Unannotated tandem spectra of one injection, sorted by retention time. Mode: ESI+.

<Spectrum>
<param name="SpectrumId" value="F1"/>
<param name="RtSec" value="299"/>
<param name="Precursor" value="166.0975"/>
<mz>84.959 95.941 98.958 107.006 120.980 121.037 124.085 124.103 125.985 136.930 143.995 149.079 149.957 162.002 166.096</mz>
<I>17 14 16 13 16 5 49 12 14 18 38 8 17 30 100</I>
</Spectrum>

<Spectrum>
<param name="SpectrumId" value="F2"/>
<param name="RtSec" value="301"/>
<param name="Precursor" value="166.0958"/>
<mz>80.942 84.961 123.968 124.085 125.081 125.986 140.122 143.997 147.112 148.967 149.067 164.058 166.095</mz>
<I>50 44 25 65 41 100 42 65 33 37 54 38 99</I>
</Spectrum>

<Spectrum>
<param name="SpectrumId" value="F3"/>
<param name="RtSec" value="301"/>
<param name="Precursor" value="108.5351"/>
<mz>87.003 89.010 97.027 98.014 106.992</mz>
<I>83 100 100 67 58</I>
</Spectrum>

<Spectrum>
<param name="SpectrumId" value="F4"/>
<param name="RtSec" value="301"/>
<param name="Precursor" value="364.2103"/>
<mz>107.088 153.018 153.138 173.077 203.095 219.139 227.089 236.154 242.202 243.047 249.211 250.083 254.106 279.088 285.143 290.984 296.702 298.074 305.211 309.173 321.159 325.183 335.110 346.147 346.207 353.181 362.228 364.210</mz>
<I>28 27 32 26 26 26 25 41 32 26 26 25 29 28 38 29 27 31 26 34 25 27 26 25 33 28 38 100</I>
</Spectrum>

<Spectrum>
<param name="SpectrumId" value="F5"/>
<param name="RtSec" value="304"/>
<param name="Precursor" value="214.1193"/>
<mz>105.051 119.089 125.984 126.060 143.994 153.094 155.069 165.023 170.155 193.104 195.138 196.130 211.766 214.121</mz>
<I>46 64 41 36 65 55 44 38 40 100 41 47 5 73</I>
</Spectrum>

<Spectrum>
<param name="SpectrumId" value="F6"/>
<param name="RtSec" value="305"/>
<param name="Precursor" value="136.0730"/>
<mz>89.058 89.893 93.067 117.955 119.057 136.073</mz>
<I>7 9 10 8 9 100</I>
</Spectrum>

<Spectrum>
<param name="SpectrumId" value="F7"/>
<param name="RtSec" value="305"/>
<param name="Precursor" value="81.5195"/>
<mz>79.613</mz>
<I>100</I>
</Spectrum>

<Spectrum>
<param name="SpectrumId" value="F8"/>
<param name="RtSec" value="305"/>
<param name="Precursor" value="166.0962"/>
<mz>84.957 86.954 124.089 125.093 125.983 126.961 135.089 143.994 147.969 148.083 148.972 149.091 162.009 162.065 166.098</mz>
<I>10 18 100 30 37 25 6 16 23 15 20 21 13 6 35</I>
</Spectrum>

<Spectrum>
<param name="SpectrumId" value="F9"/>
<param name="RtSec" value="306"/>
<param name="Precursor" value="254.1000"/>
<mz>87.048 95.082 111.080 131.073 133.063 133.084 135.983 136.988 138.136 167.999 172.097 177.112 178.101 190.074 193.139 194.083 195.089 207.096 209.103 214.118 223.116 227.131 232.036 235.135 237.225 239.189 244.081 247.056</mz>
<I>74 52 63 55 63 44 49 44 46 51 94 51 53 43 48 100 55 55 46 85 71 62 47 55 43 49 47 52</I>
</Spectrum>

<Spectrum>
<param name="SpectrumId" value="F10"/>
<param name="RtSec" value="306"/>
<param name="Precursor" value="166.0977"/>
<mz>80.949 84.960 93.073 109.025 121.097 124.086 125.074 125.955 125.985 140.982 141.952 143.993 145.050 148.970 149.094 153.045 162.006 166.096</mz>
<I>38 20 21 22 20 52 17 20 29 21 22 27 12 17 23 27 28 100</I>
</Spectrum>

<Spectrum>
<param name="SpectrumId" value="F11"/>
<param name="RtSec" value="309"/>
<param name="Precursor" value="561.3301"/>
<mz>93.067 123.087 135.124 143.106 171.103 193.165 195.137 203.133 227.130 245.140 247.135 261.191 343.192 355.259 364.204 395.238 398.136 415.235 415.245 440.158 477.308 526.329 528.283 531.739 541.313 544.325 545.371 559.396</mz>
<I>38 37 42 37 37 43 37 39 67 38 36 38 46 36 38 43 45 38 36 48 40 38 40 44 36 100 52 37</I>
</Spectrum>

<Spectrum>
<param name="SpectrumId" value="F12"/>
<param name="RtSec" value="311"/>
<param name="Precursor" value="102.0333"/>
<mz>79.019 88.022 90.022 96.937 97.029 97.068 99.868 100.032</mz>
<I>69 71 29 22 100 9 7 22</I>
</Spectrum>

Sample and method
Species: Homo sapiens
MS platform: maXis
Study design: Skin swabs from Hadza people and from chimpanzees, plus environmental items such as repellents, were profiled by untargeted LC-MS/MS. The design compares skin of different body sites and species against control blanks.
Preparation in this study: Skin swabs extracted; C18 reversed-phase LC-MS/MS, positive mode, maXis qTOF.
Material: skin swab
Method: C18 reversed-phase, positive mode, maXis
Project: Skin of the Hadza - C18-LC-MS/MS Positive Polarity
